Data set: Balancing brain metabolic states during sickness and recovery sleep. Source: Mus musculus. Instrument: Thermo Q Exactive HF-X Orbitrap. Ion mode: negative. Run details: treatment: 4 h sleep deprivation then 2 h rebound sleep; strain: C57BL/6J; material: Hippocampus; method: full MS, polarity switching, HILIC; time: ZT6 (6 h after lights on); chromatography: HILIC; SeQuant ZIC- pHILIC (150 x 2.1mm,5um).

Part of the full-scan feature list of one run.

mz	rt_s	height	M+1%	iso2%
121.0518	1363	1.7e6	-	-
148.0515	1363	1.3e6	-	-
136.0515	1363	1.1e6	-	-
145.0518	1363	1.0e6	-	-
133.0518	1363	1.0e6	-	-
134.0359	1363	9.3e5	-	-
131.0361	1363	8.2e5	-	-
122.0358	1363	8.1e5	-	-
91.0300	1363	7.9e5	-	-
120.0566	1363	7.4e5	-	-
150.0671	1363	7.2e5	-	-
124.0515	1363	7.1e5	-	-
147.0675	1363	7.1e5	-	-
173.0830	1363	6.9e5	-	-
177.0780	1363	6.8e5	-	-
130.0409	1363	6.7e5	-	-
82.0410	1363	6.1e5	-	-
186.0784	1363	5.8e5	-	-
162.0672	1363	5.3e5	-	-
118.0409	1363	5.3e5	-	-
105.0457	1363	4.9e5	-	-
146.0722	1363	4.2e5	-	-
144.0566	1363	3.8e5	-	-
149.0467	1363	3.8e5	-	-
172.0628	1363	3.7e5	-	-
138.0671	1363	3.6e5	-	-
95.0250	1363	3.5e5	-	-
115.0764	1367	4.5e6	-	-
174.0406	1367	2.3e6	-	-
107.0362	1370	8.0e5	-	-
91.0300	1370	6.4e5	-	-
132.0565	1370	5.2e5	-	-
120.0565	1370	3.8e5	-	-
136.0514	1370	3.4e5	-	-
121.0294	1371	3.6e6	-	-
84.0090	1371	1.2e6	-	-
83.0250	1371	1.1e6	-	-
145.0518	1371	3.6e5	-	-
101.0607	1373	4.1e6	-	-
87.0450	1373	3.3e6	-	-
143.1076	1373	3.1e6	-	-
138.0195	1374	3.4e6	-	-
73.0294	1375	2.0e6	-	-
91.0220	1376	4.4e6	-	-
128.0352	1376	3.9e6	-	-
96.9695	1377	1.6e6	-	-
101.0607	1381	4.1e6	-	-
128.0352	1381	3.9e6	-	-
121.0294	1383	3.7e6	-	-
91.0220	1384	4.4e6	-	-
128.0352	1384	3.9e6	-	-
255.2328	1384	3.1e6	-	-
121.0294	1385	4.0e6	-	-
107.0363	1385	8.2e5	-	-
148.0516	1385	3.4e5	-	-
107.0362	1391	5.4e5	-	-
121.0294	1392	3.8e6	-	-
166.9935	1392	1.4e6	-	-
78.9590	1392	3.6e5	-	-
85.0294	1394	7.8e5	-	-
106.0410	1395	4.1e6	-	-
120.0566	1395	4.7e5	-	-
115.0764	1397	4.7e6	-	-
107.0362	1397	2.2e6	-	-
109.0406	1397	1.4e6	-	-
112.0515	1397	1.3e6	-	-
132.0566	1397	1.2e6	-	-
121.0518	1397	8.7e5	-	-
163.0625	1397	7.3e5	-	-
148.0515	1397	6.4e5	-	-
133.0519	1397	5.7e5	-	-
145.0518	1397	5.3e5	-	-
136.0515	1397	4.9e5	-	-
134.0359	1397	4.6e5	-	-
131.0362	1397	4.6e5	-	-
171.0677	1397	4.5e5	-	-
159.0675	1397	4.4e5	-	-
157.0519	1397	4.0e5	-	-
122.0358	1397	4.0e5	-	-
147.0675	1397	3.9e5	-	-
82.0410	1397	3.9e5	-	-
175.0624	1397	3.8e5	-	-
130.0409	1397	3.7e5	-	-
150.0671	1397	3.7e5	-	-
177.0781	1397	3.4e5	-	-
128.0352	1399	3.9e6	-	-
73.0294	1400	1.8e6	-	-
91.0301	1400	7.6e5	-	-
105.0457	1400	3.6e5	-	-
107.0443	1400	3.4e5	-	-
91.0220	1402	4.4e6	-	-
96.9695	1402	1.7e6	-	-
87.0451	1405	3.3e6	-	-
107.0362	1405	6.0e5	-	-
128.0352	1406	3.9e6	-	-
255.2328	1406	3.0e6	-	-
174.0406	1406	2.6e6	-	-
101.0607	1407	4.0e6	-	-
126.0307	1407	5.9e5	-	-
152.0352	1408	5.0e5	-	-
115.0764	1412	4.3e6	-	-
128.0353	1412	3.6e6	-	-
121.0293	1414	3.9e6	-	-
138.0195	1414	3.3e6	-	-
143.1076	1414	3.2e6	-	-
96.9695	1414	1.6e6	-	-
101.0607	1417	4.2e6	-	-
87.0450	1418	3.4e6	-	-
129.0920	1418	2.5e6	-	-
107.0362	1418	1.1e6	-	-
126.0307	1418	6.9e5	-	-
163.0623	1418	4.7e5	-	-
148.0515	1418	3.8e5	-	-
121.0293	1420	4.0e6	-	-
84.0090	1420	1.3e6	-	-
106.0409	1422	3.1e6	-	-
73.0294	1422	2.0e6	-	-
93.0012	1422	6.5e5	-	-
93.0344	1423	3.7e6	-	-
87.0450	1423	3.6e6	-	-
166.9935	1423	1.2e6	-	-
152.0351	1423	4.8e5	-	-
132.0565	1425	6.8e5	-	-
91.0300	1425	5.9e5	-	-
120.0565	1425	4.0e5	-	-
136.0514	1425	3.8e5	-	-
145.0518	1425	3.5e5	-	-
219.1752	1429	3.0e6	-	-
157.1232	1430	4.4e6	-	-
115.0399	1430	8.8e5	-	-
123.0215	1433	3.8e5	-	-
93.0344	1434	3.6e6	-	-
101.0606	1436	4.4e6	-	-
219.1752	1437	3.1e6	-	-
121.0293	1438	4.1e6	-	-
93.0345	1438	3.7e6	-	-
87.0450	1438	3.6e6	-	-
255.2328	1438	3.1e6	-	-
73.0294	1438	2.1e6	-	-
112.9855	1438	7.5e5	-	-
93.0012	1438	6.9e5	-	-
123.0215	1438	4.1e5	-	-
87.0450	1441	3.6e6	-	-
121.0294	1446	4.1e6	-	-
89.0243	1446	1.4e6	-	-
91.0300	1446	3.7e5	-	-
101.0606	1447	4.4e6	-	-
128.0352	1447	3.6e6	-	-
87.0450	1447	3.4e6	-	-
219.1752	1447	3.1e6	-	-
174.0406	1447	2.2e6	-	-
107.0362	1448	4.6e5	-	-
132.0565	1448	3.6e5	-	-
123.0215	1449	4.0e5	-	-
93.0344	1452	3.7e6	-	-
128.0351	1452	3.5e6	-	-
174.0405	1453	2.3e6	-	-
166.9935	1455	1.0e6	-	-
112.0515	1456	1.1e6	-	-
138.0195	1457	3.5e6	-	-
219.1752	1457	3.3e6	-	-
76.9700	1457	3.4e5	-	-
93.0345	1458	3.7e6	-	-
171.1389	1458	1.6e6	-	-
123.0215	1460	4.3e5	-	-
106.0409	1464	4.6e6	9	-
83.0250	1464	1.1e6	-	-
82.0410	1464	7.2e5	-	-
93.0012	1465	7.1e5	-	-
132.0566	1466	3.6e6	-	-
109.0406	1466	2.6e6	6	-
121.0518	1466	2.1e6	-	-
163.0623	1466	1.9e6	-	-
148.0515	1466	1.8e6	-	-
131.0362	1466	1.7e6	-	-
145.0518	1466	1.7e6	-	-
133.0518	1466	1.5e6	-	-
134.0358	1466	1.4e6	-	-
136.0514	1466	1.3e6	-	-
157.0519	1466	1.2e6	-	-
91.0300	1466	1.1e6	-	-
175.0624	1466	1.0e6	-	-
122.0358	1466	1.0e6	-	-
147.0674	1466	9.5e5	-	-
150.0671	1466	9.4e5	-	-
120.0566	1466	9.3e5	-	-
118.0409	1466	9.3e5	-	-
177.0780	1466	9.2e5	-	-
130.0409	1466	8.8e5	-	-
124.0514	1466	6.9e5	-	-
108.0202	1466	6.7e5	-	-
105.0457	1466	6.3e5	-	-
162.0671	1466	6.2e5	-	-
189.0780	1466	6.1e5	-	-
149.0467	1466	5.6e5	-	-
110.0358	1466	5.3e5	-	-
135.0675	1466	4.9e5	-	-
144.0566	1466	4.8e5	-	-
138.0671	1466	4.5e5	-	-
187.0621	1466	4.4e5	-	-
95.0250	1466	3.9e5	-	-
173.0464	1466	3.7e5	-	-
101.0606	1468	4.4e6	-	-
121.0293	1468	4.2e6	-	-
93.0345	1468	3.8e6	-	-
87.0450	1468	3.6e6	-	-
128.0352	1468	3.4e6	-	-
174.0406	1469	2.2e6	-	-
85.0294	1469	7.8e5	-	-
126.0307	1473	6.8e5	-	-
112.0515	1474	1.1e6	-	-
87.0450	1476	3.5e6	-	-
107.0362	1476	6.3e5	-	-
255.2328	1477	3.1e6	-	-
129.0919	1477	2.6e6	-	-
96.9695	1477	1.8e6	-	-
89.0243	1477	1.5e6	4	-
102.0559	1477	4.1e5	-	-
157.1232	1478	4.5e6	-	-
121.0293	1479	4.2e6	-	-
174.0406	1479	2.3e6	-	-
171.1389	1479	1.6e6	-	-
121.0293	1481	4.2e6	-	-
73.0294	1481	2.0e6	-	-
115.0762	1485	4.7e6	-	-
101.0606	1485	4.0e6	-	-
166.9935	1485	1.1e6	-	-
121.0294	1487	4.0e6	-	-
93.0345	1487	3.8e6	-	-
73.0294	1487	2.1e6	-	-
93.0344	1490	3.7e6	-	-
87.0450	1490	3.5e6	-	-
121.0294	1492	3.8e6	-	-
143.1075	1492	3.5e6	-	-
219.1752	1492	3.2e6	-	-
171.1389	1493	1.7e6	-	-
84.0090	1493	1.3e6	-	-
107.0362	1494	2.0e6	-	-
132.0565	1494	9.9e5	-	-
163.0624	1494	7.3e5	-	-
121.0518	1494	7.0e5	-	-
126.0307	1494	6.1e5	-	-
148.0514	1494	5.4e5	-	-
133.0518	1494	5.1e5	-	-
136.0514	1494	4.6e5	-	-
145.0518	1494	4.5e5	-	-
134.0358	1494	4.4e5	-	-
118.0409	1494	4.0e5	-	-
135.0674	1494	3.7e5	-	-
122.0358	1494	3.6e5	-	-
93.0012	1495	7.7e5	-	-
87.0450	1496	3.6e6	-	-
112.0515	1496	1.0e6	-	-
93.0344	1497	3.6e6	-	-
93.0344	1500	3.7e6	-	-
85.0294	1500	7.9e5	-	-
106.0409	1501	4.6e6	-	-
123.0215	1502	4.4e5	-	-
128.0351	1503	3.3e6	-	-
96.9695	1503	1.7e6	-	-
166.9935	1503	1.1e6	4	-
169.0981	1503	8.7e5	-	-
87.0450	1504	3.5e6	-	-
174.0406	1504	2.2e6	-	-
121.0293	1505	4.1e6	-	-
93.0012	1506	7.7e5	-	-
166.9935	1509	1.1e6	-	-
107.0362	1511	1.4e6	-	-
84.0090	1511	1.0e6	-	-
163.0624	1511	5.7e5	-	-
121.0518	1511	4.4e5	-	-
106.0409	1512	3.8e6	6	-
121.0294	1513	3.9e6	-	-
87.0450	1513	3.5e6	-	-
82.0410	1513	3.9e5	-	-
138.0195	1514	3.6e6	-	-
128.0352	1514	3.3e6	-	-
85.0294	1514	7.5e5	-	-
121.0293	1516	4.1e6	-	-
143.1075	1516	3.4e6	-	-
73.0294	1516	2.2e6	-	-
89.0243	1517	1.4e6	-	-
76.9700	1517	3.8e5	-	-
157.1232	1520	4.6e6	-	-
123.0215	1520	4.5e5	-	-
93.0345	1521	3.7e6	-	-
174.0406	1521	2.1e6	-	-
107.0362	1522	3.2e6	-	-
109.0405	1522	1.6e6	-	-
132.0565	1522	1.5e6	-	-
121.0518	1522	1.1e6	-	-
131.0361	1522	1.0e6	-	-
163.0622	1522	1.0e6	-	-
145.0518	1522	9.3e5	-	-
148.0515	1522	8.7e5	-	-
134.0358	1522	7.8e5	-	-
122.0358	1522	7.2e5	-	-
126.0307	1522	7.0e5	-	-
91.0300	1522	6.9e5	-	-
133.0518	1522	6.5e5	-	-
136.0514	1522	6.3e5	-	-
120.0565	1522	5.3e5	-	-
177.0780	1522	5.2e5	-	-
150.0671	1522	5.2e5	-	-
108.0202	1522	5.2e5	-	-
118.0409	1522	4.8e5	-	-
147.0674	1522	4.7e5	-	-
149.0466	1522	4.6e5	-	-
130.0408	1522	4.5e5	-	-
175.0623	1522	4.2e5	-	-
162.0671	1522	3.4e5	-	-
152.0351	1525	4.8e5	-	-
93.0344	1526	3.6e6	-	-
121.0293	1527	3.8e6	-	-
163.0622	1528	5.5e5	-	-
112.0515	1529	9.7e5	-	-
87.0450	1530	3.3e6	-	-
107.0362	1530	2.1e6	-	-
109.0405	1530	2.0e6	-	-
132.0565	1530	1.2e6	6	-
91.0300	1530	9.3e5	6	-
121.0517	1530	9.1e5	-	-
136.0514	1530	8.4e5	-	-
163.0623	1530	8.2e5	-	-
123.0562	1530	7.9e5	-	-
145.0518	1530	7.8e5	-	-
148.0514	1530	7.4e5	-	-
82.0410	1530	6.5e5	-	-
120.0565	1530	6.5e5	-	-
133.0518	1530	6.0e5	-	-
134.0358	1530	5.9e5	-	-
122.0358	1530	5.7e5	-	-
110.0358	1530	5.5e5	-	-
130.0408	1530	4.8e5	-	-
105.0457	1530	4.7e5	-	-
150.0670	1530	4.7e5	-	-
147.0675	1530	4.3e5	-	-
131.0361	1530	3.9e5	-	-
159.0675	1530	3.9e5	-	-
157.0519	1530	3.9e5	-	-
177.0780	1530	3.8e5	-	-
171.0676	1530	3.7e5	-	-
149.0466	1530	3.7e5	-	-
118.0409	1530	3.6e5	-	-
143.1075	1532	3.3e6	-	-
128.0352	1532	3.2e6	-	-
166.9935	1533	1.1e6	-	-
123.0215	1535	4.8e5	-	-
93.0344	1537	3.7e6	-	-
219.1752	1537	3.3e6	-	-
174.0406	1538	2.2e6	-	-
101.0243	1538	6.0e5	-	-
101.0606	1540	4.3e6	-	-
121.0293	1541	4.2e6	-	-
166.9935	1544	1.2e6	-	-
91.0300	1544	7.5e5	-	-
123.0562	1544	6.4e5	-	-
107.0443	1544	3.4e5	-	-
128.0351	1545	3.4e6	-	-
174.0406	1545	2.3e6	-	-
85.0294	1548	7.9e5	-	-
93.0012	1548	7.9e5	-	-
128.0351	1552	3.2e6	-	-
107.0362	1552	1.7e6	-	-
112.0515	1552	9.6e5	-	-
82.0410	1552	6.4e5	-	-
121.0518	1552	5.9e5	-	-
145.0518	1552	5.7e5	-	-
91.0300	1552	4.5e5	-	-
133.0518	1552	3.8e5	-	-
101.0606	1553	4.4e6	-	-
107.0362	1557	2.0e6	-	-
132.0565	1557	9.6e5	-	-
121.0518	1557	8.7e5	-	-
145.0518	1557	6.6e5	-	-
148.0515	1557	5.7e5	-	-
136.0514	1557	5.2e5	-	-
133.0518	1557	4.6e5	-	-
131.0361	1557	4.1e5	-	-
122.0358	1557	4.0e5	-	-
175.0623	1557	3.5e5	-	-
108.0202	1557	3.4e5	-	-
